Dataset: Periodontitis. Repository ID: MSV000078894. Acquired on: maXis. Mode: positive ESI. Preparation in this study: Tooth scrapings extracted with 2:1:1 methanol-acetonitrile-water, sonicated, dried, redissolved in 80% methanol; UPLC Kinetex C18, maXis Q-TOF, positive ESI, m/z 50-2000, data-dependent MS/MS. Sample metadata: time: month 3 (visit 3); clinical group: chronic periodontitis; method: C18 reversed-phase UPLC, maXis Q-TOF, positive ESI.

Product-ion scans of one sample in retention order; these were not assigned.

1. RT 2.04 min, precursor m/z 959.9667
>30%: 959.963. <5%: 716.733 869.570.

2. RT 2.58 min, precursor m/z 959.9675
>30%: 959.963. <5%: 368.463 821.938 831.887.

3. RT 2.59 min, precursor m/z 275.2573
>30%: 234.952 252.961. 5-30%: 198.932 198.956 199.931 209.948 216.941 216.981 230.933 231.935 235.948 236.950 242.921 250.941.

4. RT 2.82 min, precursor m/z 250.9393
>30%: 198.932 234.950. 5-30%: 176.933 182.919 185.914 191.941 194.903 200.943 208.929 212.918 216.942 219.962 230.929 235.942.

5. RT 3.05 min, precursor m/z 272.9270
>30%: 198.930 216.941 234.952. 5-30%: 175.945 180.915 214.918 230.922 232.929 237.129 246.152 250.942 252.961 257.970 269.921.

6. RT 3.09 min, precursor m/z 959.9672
>30%: 959.966. 5-30%: 903.081. <5%: 447.182 451.499 531.323 703.637.

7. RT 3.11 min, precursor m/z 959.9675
>30%: 959.965. 5-30%: 846.279. <5%: 753.524 866.595 922.016.

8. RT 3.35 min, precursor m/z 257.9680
>30%: 234.951. 5-30%: 134.939 158.926 186.924 198.928 200.925 208.923 212.923 216.939 230.929 235.948 248.938 252.954 254.956.

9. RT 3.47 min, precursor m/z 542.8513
>30%: 464.869 498.493 507.497. 5-30%: 314.856 351.869 368.890 410.841 428.851 429.866 433.932 446.863 480.481 489.488 498.984.

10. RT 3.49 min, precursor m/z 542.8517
>30%: 464.863 498.491 507.499 510.000. 5-30%: 392.841 395.479 428.857 429.861 446.858 498.608 498.993 500.994 510.492 519.004.

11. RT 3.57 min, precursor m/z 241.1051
>30%: 241.105. 5-30%: 108.016 163.011 166.018 166.932 174.971 177.903 193.946 199.995 201.137 218.914 226.179 226.942 230.934.

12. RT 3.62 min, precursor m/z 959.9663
>30%: 959.961. 5-30%: 346.910 876.293 885.572. <5%: 120.082.

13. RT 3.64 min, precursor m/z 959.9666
>30%: 959.962. 5-30%: 507.511 635.005 698.739 835.121 932.790.

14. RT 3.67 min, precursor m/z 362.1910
>30%: 362.191. 5-30%: 230.928 288.898 299.897 304.875 304.899 308.906 323.875 328.872 331.901 332.875 339.885 340.888 360.178.

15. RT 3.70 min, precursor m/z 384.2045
>30%: 384.206. 5-30%: 282.880 293.871 295.191 300.903 314.895 323.223 331.218 332.220 332.892 346.896 351.895 353.202 364.910.

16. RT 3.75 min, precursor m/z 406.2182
>30%: 406.218. 5-30%: 136.066 159.089 250.943 328.381 330.988 341.236 351.064 357.855 359.870 386.195 395.234 396.864 404.225.

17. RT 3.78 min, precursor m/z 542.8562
>30%: 498.491 507.498. 5-30%: 332.864 368.870 428.852 446.864 447.856 464.871 466.882 480.490 489.483 498.584 498.993 507.991.

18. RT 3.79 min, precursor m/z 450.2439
>30%: 450.242. 5-30%: 321.363 323.225 340.876 359.252 389.860 402.191 404.869 405.183 414.859 415.861 432.875 446.845 448.230.

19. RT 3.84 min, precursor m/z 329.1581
>30%: 329.158. 5-30%: 144.081 281.917. <5%: 113.108 141.102 145.085 182.061 237.879 245.895 263.907 290.899 293.905 299.907 308.898.

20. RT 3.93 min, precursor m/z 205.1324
>30%: 178.121 205.132. 5-30%: 120.953 133.980 174.988 179.124 192.954 196.131. <5%: 115.971 138.962 152.954 156.938 156.973 182.986.

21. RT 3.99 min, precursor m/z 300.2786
>30%: 300.278. 5-30%: 140.143 171.128 212.914 215.883 230.930 235.165 248.937 257.249 258.926 267.163 269.916 275.258 276.934.

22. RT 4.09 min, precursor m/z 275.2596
>30%: 234.953. 5-30%: 134.941 162.938 180.949 198.931 198.954 200.925 216.940 217.941 218.944 235.949 252.966 257.968 270.922.

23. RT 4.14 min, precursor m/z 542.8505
>30%: 498.492 507.500. 5-30%: 95.012 374.823 446.867 464.872 465.869 480.485 480.973 498.989 507.999 508.504 509.999 519.006.

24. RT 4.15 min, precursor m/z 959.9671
>30%: 959.962. 5-30%: 199.107 442.994. <5%: 304.683.

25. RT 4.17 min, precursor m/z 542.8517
>30%: 498.488 507.494. 5-30%: 428.848 433.937 446.863 464.875 480.483 489.494 498.994 507.175 507.996 509.995 519.012 526.799.

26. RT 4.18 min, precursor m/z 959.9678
>30%: 959.963. 5-30%: 350.780 401.086 607.247. <5%: 901.978 957.017.

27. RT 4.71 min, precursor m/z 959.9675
>30%: 959.967. 5-30%: 219.187 681.858 694.367 828.490.

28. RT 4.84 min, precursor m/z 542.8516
>30%: 498.491 507.494. 5-30%: 188.106 428.846 446.871 447.860 464.876 469.485 480.483 498.995 499.493 507.998 508.503 509.997.

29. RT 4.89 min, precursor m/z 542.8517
>30%: 498.493 507.502. 5-30%: 332.872 433.930 453.948 454.934 464.865 466.838 480.484 481.004 489.496 498.995 508.001 509.994.

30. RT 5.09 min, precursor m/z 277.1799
>30%: 198.932 216.943 234.952 252.962. 5-30%: 159.119 162.932 180.948 200.941 230.926 235.953 236.955 254.962 257.967 259.963.

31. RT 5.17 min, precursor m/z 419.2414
>30%: 419.241. 5-30%: 238.994 297.897 323.878 331.216 347.210 350.863 357.862 359.877 366.869 370.902 383.855 387.847 408.882.

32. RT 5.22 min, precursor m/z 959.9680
>30%: 959.961. 5-30%: 683.671 764.624 833.070 837.973 844.615. <5%: 868.602.

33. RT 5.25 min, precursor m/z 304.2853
>30%: 256.262 304.285. 5-30%: 195.912 206.896 214.918 218.899 257.271 263.904 268.907 286.920. <5%: 122.084 260.903 265.898 281.916.

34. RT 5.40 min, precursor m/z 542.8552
>30%: 498.490 507.498. 5-30%: 428.847 438.344 442.484 446.854 464.877 480.488 489.484 498.989 499.497 500.993 507.998 509.998.

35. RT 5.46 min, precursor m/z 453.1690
>30%: 453.166. 5-30%: 341.243 359.245 382.874 412.860 414.855 432.873. <5%: 273.848 323.023 358.860 361.378 368.863 417.824 450.872.

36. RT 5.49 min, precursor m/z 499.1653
>30%: 499.165. 5-30%: 98.974 124.992 143.003 154.999 161.095 185.011 203.022 233.046 275.842 365.091 368.318 471.170 489.175.

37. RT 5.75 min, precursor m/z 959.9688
>30%: 959.963. 5-30%: 768.385 860.638.

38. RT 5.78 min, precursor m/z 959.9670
>30%: 959.964. 5-30%: 126.115 431.968 847.627 908.569. <5%: 437.202.

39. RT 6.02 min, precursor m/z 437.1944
>30%: 437.193. 5-30%: 314.851 316.845 318.844 318.904 332.869 342.852 358.864 360.856 368.881 378.870 379.886 396.889 414.888.

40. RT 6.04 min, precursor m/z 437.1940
>30%: 437.194. 5-30%: 299.919 303.125 314.851 318.905 332.862 342.847 368.880 378.870 379.877 396.880 403.847 404.307 414.890.

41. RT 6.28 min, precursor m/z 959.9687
>30%: 959.962. 5-30%: 109.923. <5%: 894.606.

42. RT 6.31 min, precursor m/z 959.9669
>30%: 959.965. 5-30%: 722.553 957.342. <5%: 751.606 884.604.

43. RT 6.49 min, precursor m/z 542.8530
>30%: 498.493 507.496. 5-30%: 374.817 446.868 464.870 480.487 489.484 498.577 498.997 499.487 508.000 508.506 509.994 516.492.

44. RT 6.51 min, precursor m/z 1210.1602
>30%: 289.154. 5-30%: 177.042 233.087 290.156 307.165 943.997. <5%: 944.980.

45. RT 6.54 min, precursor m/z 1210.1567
>30%: 289.155. 5-30%: 290.157 307.163 943.988. <5%: 291.156.

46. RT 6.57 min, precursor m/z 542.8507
>30%: 498.491 507.500 507.997. 5-30%: 428.848 464.875 480.478 480.986 489.495 490.003 498.993 499.489 500.489 509.996 519.000.

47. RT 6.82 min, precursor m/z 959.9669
>30%: 959.965. 5-30%: 358.183 751.048 769.659 916.589. <5%: 888.573 912.616.

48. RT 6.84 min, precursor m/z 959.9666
>30%: 959.968. 5-30%: 104.104.

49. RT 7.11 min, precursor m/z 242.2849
>30%: 242.286. 5-30%: 194.906 208.937 217.926 221.926 230.930 239.937. <5%: 138.103 168.972 189.131 198.983 201.963 207.142 234.960.

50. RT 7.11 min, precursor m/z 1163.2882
>30%: 242.286. 5-30%: 199.202 243.285 807.390 922.006 923.013. <5%: 244.292 921.896.

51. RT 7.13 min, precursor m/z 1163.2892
>30%: 242.285. 5-30%: 214.010 241.967 243.288 244.288 922.003 923.002.

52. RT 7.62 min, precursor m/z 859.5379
>30%: 859.537. 5-30%: 756.629 764.118 769.630.

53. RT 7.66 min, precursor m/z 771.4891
>30%: 771.486. <5%: 396.915 504.071 522.757 693.749 768.956.

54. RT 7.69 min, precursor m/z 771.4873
>30%: 771.486. <5%: 183.105 331.205 651.325 737.565.

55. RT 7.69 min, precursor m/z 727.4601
>30%: 727.458. <5%: 335.118 609.969 630.737 680.207.

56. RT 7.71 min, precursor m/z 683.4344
>30%: 683.436. <5%: 215.090 230.116 243.123 244.122 344.853 409.824 476.921 551.417 566.796 592.754 597.324 607.790 634.003.

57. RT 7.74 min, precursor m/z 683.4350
>30%: 683.433. <5%: 146.099 244.122 275.142 406.140 590.432 594.747 597.322 598.332 612.332 614.732 642.458 646.732 673.221.

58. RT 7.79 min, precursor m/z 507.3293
>30%: 507.325. 5-30%: 142.053 155.066 215.090 243.121 243.154 259.117 381.178 396.999 440.816 449.254 458.131 486.160 505.304.

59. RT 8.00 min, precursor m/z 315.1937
>30%: 315.194. 5-30%: 156.009 159.122 180.948 184.966 215.882 223.888 227.890 260.924 267.912 271.202 290.902 300.887 308.915.

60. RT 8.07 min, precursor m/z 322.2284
>30%: 322.227. 5-30%: 217.125 223.048 270.923 272.924 273.917 279.225 285.171 288.053 290.901 292.043 295.072 303.185 315.003.

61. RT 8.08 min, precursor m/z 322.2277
>30%: 322.226. 5-30%: 130.997 149.012 171.959 185.993 189.973 217.131 223.049 277.060 279.232 285.174 286.061 303.182 304.188.

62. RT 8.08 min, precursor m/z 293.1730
>30%: 293.171. 5-30%: 181.049 214.921 216.941 221.925 223.109 232.926 253.906 257.098 260.916 269.928 281.907. <5%: 251.910 268.966.

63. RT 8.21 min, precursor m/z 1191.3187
>30%: 270.315. 5-30%: 271.320 272.321 922.009 923.010 923.991. <5%: 1087.998.

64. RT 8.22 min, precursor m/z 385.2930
>30%: 385.289. 5-30%: 136.933 252.856 266.850 268.839 285.167 300.891 303.180 318.910 329.889 332.894 341.884 346.898 357.864.

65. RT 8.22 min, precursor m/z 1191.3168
>30%: 270.316. 5-30%: 271.322 272.319 922.010 923.008 924.016. <5%: 161.195 270.715 922.102.

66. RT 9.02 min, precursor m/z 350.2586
>30%: 350.258. 5-30%: 112.028 131.001 149.014 223.049 231.144 295.196 313.204 331.215. <5%: 194.121 232.152 307.257 312.748 332.223.

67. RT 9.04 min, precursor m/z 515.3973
>30%: 350.258 350.758. 5-30%: 112.028 223.047 231.143 295.195 331.214 351.257 351.762 387.243 515.397. <5%: 113.027 227.038 313.207.

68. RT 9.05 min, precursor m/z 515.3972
>30%: 350.259 350.759. 5-30%: 112.028 223.048 231.144 313.206 351.263 387.244 515.399. <5%: 121.034 131.000 295.194 331.212 405.257.

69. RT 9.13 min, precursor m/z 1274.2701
>30%: 353.267 943.990. 5-30%: 354.268 355.266 944.999.

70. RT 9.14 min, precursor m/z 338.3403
>30%: 224.130 336.251. 5-30%: 225.129 239.874 276.910 293.168 294.913 296.914 323.219 326.104 335.225 338.340. <5%: 312.194.

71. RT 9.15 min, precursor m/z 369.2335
>30%: 350.258 350.760. 5-30%: 112.028 131.001 149.013 223.049 231.142 295.195 313.206 331.215 351.262. <5%: 224.053 351.758 359.258.

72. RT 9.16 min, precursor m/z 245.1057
>30%: 131.002 194.125 203.130 212.136. 5-30%: 109.100 112.990 149.012 185.120 213.141 239.235. <5%: 98.976 167.023 195.129 204.134.

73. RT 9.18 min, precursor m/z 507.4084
>30%: 342.269 342.771 343.271 371.267 372.266. 5-30%: 109.101 207.071 239.241 313.273 314.196 343.778 344.273 373.260 507.403.

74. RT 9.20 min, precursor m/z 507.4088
>30%: 342.271 342.772 371.264. 5-30%: 207.073 208.070 239.235 313.273 314.276 343.268 343.773 372.267 373.264 389.276 507.413.

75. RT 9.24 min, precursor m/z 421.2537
>30%: 353.268 354.270. 5-30%: 230.787 295.196 313.197 318.202 321.377 331.208 335.200 336.206 359.248 369.165 375.254 378.219.

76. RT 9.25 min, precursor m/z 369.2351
>30%: 350.258 350.760. 5-30%: 112.028 131.000 223.050 295.194 313.205 331.215 351.259. <5%: 149.013 314.213 351.759 359.265 359.770.

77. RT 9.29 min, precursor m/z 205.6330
>30%: 131.001 149.013. 5-30%: 95.091 98.974 100.992 112.991 132.005 167.023 194.127 203.127. <5%: 109.101 150.016 171.036 200.946.

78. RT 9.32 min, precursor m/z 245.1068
>30%: 131.002 149.014 194.125 203.130 212.136. 5-30%: 95.086 98.980 112.992 167.020 185.121 195.129 215.143 231.936 239.233.

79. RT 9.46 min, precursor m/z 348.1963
>30%: 219.176 348.196. 5-30%: 203.145 220.180 317.144 318.144 335.153 336.154. <5%: 175.029 193.038 279.097 304.146 320.892 339.150.

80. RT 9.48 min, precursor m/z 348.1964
>30%: 219.174 348.196. 5-30%: 193.038 203.142 220.175 317.141 335.155. <5%: 211.053 258.027 258.935 302.897 336.158 337.154 340.213.

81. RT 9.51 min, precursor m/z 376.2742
>30%: 339.218 376.275. 5-30%: 131.002 207.136 223.048 251.097 289.351 313.205 321.216 330.052 336.879 341.752 348.198 357.235.

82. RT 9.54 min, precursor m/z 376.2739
>30%: 339.218 376.273. 5-30%: 220.107 223.048 232.160 321.215 331.214 336.211 340.231 341.263 353.299 357.233 357.272 368.249.

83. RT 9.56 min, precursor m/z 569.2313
>30%: 569.229. 5-30%: 278.939 323.870 367.280 377.368 476.874 489.494 525.199. <5%: 469.180.

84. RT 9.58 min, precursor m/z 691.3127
>30%: 691.311. 5-30%: 184.072 240.112 317.202 335.218 354.006 494.797 524.127 536.124 552.538 553.276 553.538 554.264 565.435.

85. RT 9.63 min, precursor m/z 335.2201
>30%: 335.219. 5-30%: 133.109 135.080 149.024 223.100 245.096 267.924 280.070 290.907 294.915 297.890 298.900 303.245 331.220.

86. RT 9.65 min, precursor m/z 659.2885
>30%: 659.286. <5%: 151.149 156.185 229.053 233.065 308.257 326.988 335.224 391.165 409.180 477.821 573.732 586.776 637.507.

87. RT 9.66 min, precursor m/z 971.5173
>30%: 335.219 659.286 660.290. 5-30%: 336.224 367.288 581.240 637.312 659.824 660.372 661.287 677.293 971.516. <5%: 582.240 638.317.

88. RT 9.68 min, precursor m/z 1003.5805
>30%: 659.286 660.290. 5-30%: 367.279 661.294 1003.580. <5%: 368.285 659.789 662.295 665.803 677.285 678.291 828.418 828.923 829.422.

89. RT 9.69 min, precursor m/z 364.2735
>30%: 364.272. 5-30%: 106.026 112.027 123.118 131.003 223.046 230.071 298.079 309.212 327.222 329.767 339.102 345.229 362.239.

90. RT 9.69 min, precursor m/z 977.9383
>30%: 659.285 660.287. 5-30%: 367.284 581.244 637.300 638.320 659.787 661.296 977.940. <5%: 654.341 662.280 665.388 891.583 974.428.

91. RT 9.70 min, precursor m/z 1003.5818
>30%: 659.285 660.291. 5-30%: 367.282 368.286 661.292 1003.590. <5%: 278.906 357.242 369.299 581.242 660.532 660.746 677.284 830.896.
